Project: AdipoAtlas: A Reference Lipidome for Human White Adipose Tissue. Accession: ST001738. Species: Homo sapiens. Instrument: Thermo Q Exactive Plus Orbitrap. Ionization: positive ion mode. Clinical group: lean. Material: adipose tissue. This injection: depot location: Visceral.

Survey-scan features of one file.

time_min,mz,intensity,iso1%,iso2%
3.84,766.539,2.2e6,-,-
3.84,701.394,1.8e6,-,-
3.84,449.222,1.6e6,-,-
3.84,723.516,1.3e6,-,-
3.84,785.415,1.2e6,-,-
3.84,746.510,1.0e6,47,-
3.84,792.555,7.5e5,54,-
3.84,770.560,6.8e5,-,-
3.84,524.380,6.2e5,24,-
3.84,790.537,5.8e5,-,-
3.88,399.748,3.6e6,6,-
3.88,158.013,3.2e6,-,-
3.88,764.523,9.5e5,-,-
3.89,151.098,2.3e6,-,-
3.90,767.542,1.0e6,-,-
3.93,348.723,2.0e6,36,-
3.93,794.571,5.8e5,49,-
3.94,740.523,2.4e6,47,-
3.94,754.576,1.4e6,51,-
3.94,401.724,6.1e5,49,-
3.94,164.921,6.1e5,-,-
3.94,272.259,5.8e5,-,-
3.94,202.975,5.1e5,-,-
3.94,359.714,5.0e5,-,-
3.94,756.592,4.8e5,46,-
3.95,701.394,3.0e6,32,8
3.95,368.425,2.9e6,25,-
3.95,717.367,2.1e6,38,6
3.95,496.349,2.1e6,-,-
3.95,785.415,1.9e6,38,9
3.95,321.290,1.7e6,21,-
3.95,801.389,1.3e6,42,-
3.95,501.304,1.3e6,29,-
3.95,715.547,8.9e5,-,-
3.95,286.311,5.7e5,29,-
3.98,730.576,3.5e6,50,-
3.98,653.427,3.2e6,-,-
3.98,701.394,2.5e6,-,-
3.98,717.367,2.1e6,-,-
3.98,714.544,1.8e6,-,-
3.98,186.996,1.2e6,-,-
3.98,770.571,1.0e6,57,-
3.98,698.513,9.5e5,42,-
3.98,268.999,7.5e5,-,-
3.98,667.945,7.0e5,-,-
3.98,692.407,6.8e5,30,-
3.98,346.253,5.9e5,27,-
3.98,716.560,5.7e5,51,-
3.98,497.352,5.5e5,-,-
3.99,175.098,8.3e5,-,-
3.99,176.093,7.7e5,-,-
3.99,204.125,6.9e5,-,-
4.00,161.082,1.3e6,10,-
4.01,239.212,1.3e6,15,-
4.02,212.074,3.4e6,-,-
4.02,223.064,6.5e5,-,-
4.03,175.985,2.9e6,5,38
4.03,306.279,1.6e6,23,-
4.03,674.512,1.1e6,39,-
4.03,316.212,7.5e5,-,-
4.03,355.220,7.0e5,27,-
4.03,210.097,6.9e5,-,-
4.03,340.394,5.4e5,-,-
4.04,219.018,5.6e5,-,-
4.05,654.431,7.8e5,-,-
4.05,689.958,7.4e5,-,-
4.10,312.363,1.8e6,20,-
4.11,165.114,3.0e6,9,-
4.11,167.129,2.0e6,-,-
4.11,194.140,1.1e6,-,-
4.11,158.093,1.1e6,-,-
4.11,179.129,1.1e6,-,-
4.11,152.118,1.1e6,-,-
4.11,169.109,1.0e6,-,-
4.11,155.129,9.8e5,-,-
4.11,206.140,9.8e5,-,-
4.11,180.125,8.6e5,-,-
4.11,169.145,7.4e5,-,-
4.11,181.145,6.8e5,-,-
4.11,231.136,5.6e5,-,-
4.11,208.120,5.3e5,-,-
4.11,196.156,5.2e5,-,-
4.11,208.156,5.1e5,-,-
4.11,233.151,5.0e5,-,-
4.13,305.304,2.5e6,-,-
4.13,282.155,1.9e6,12,-
4.13,740.464,1.4e6,35,-
4.13,711.567,9.7e5,39,-
4.13,824.486,9.4e5,-,-
4.13,369.384,9.1e5,27,-
4.13,222.055,7.3e5,-,-
4.13,326.378,6.0e5,-,-
4.14,151.098,3.5e6,-,-
4.14,165.114,2.2e6,-,-
4.14,192.125,1.8e6,-,-
4.14,167.093,1.0e6,8,-
4.16,217.050,7.7e5,-,-
4.16,690.508,5.9e5,42,-
4.16,667.945,5.6e5,-,-
4.17,675.942,2.2e6,-,-
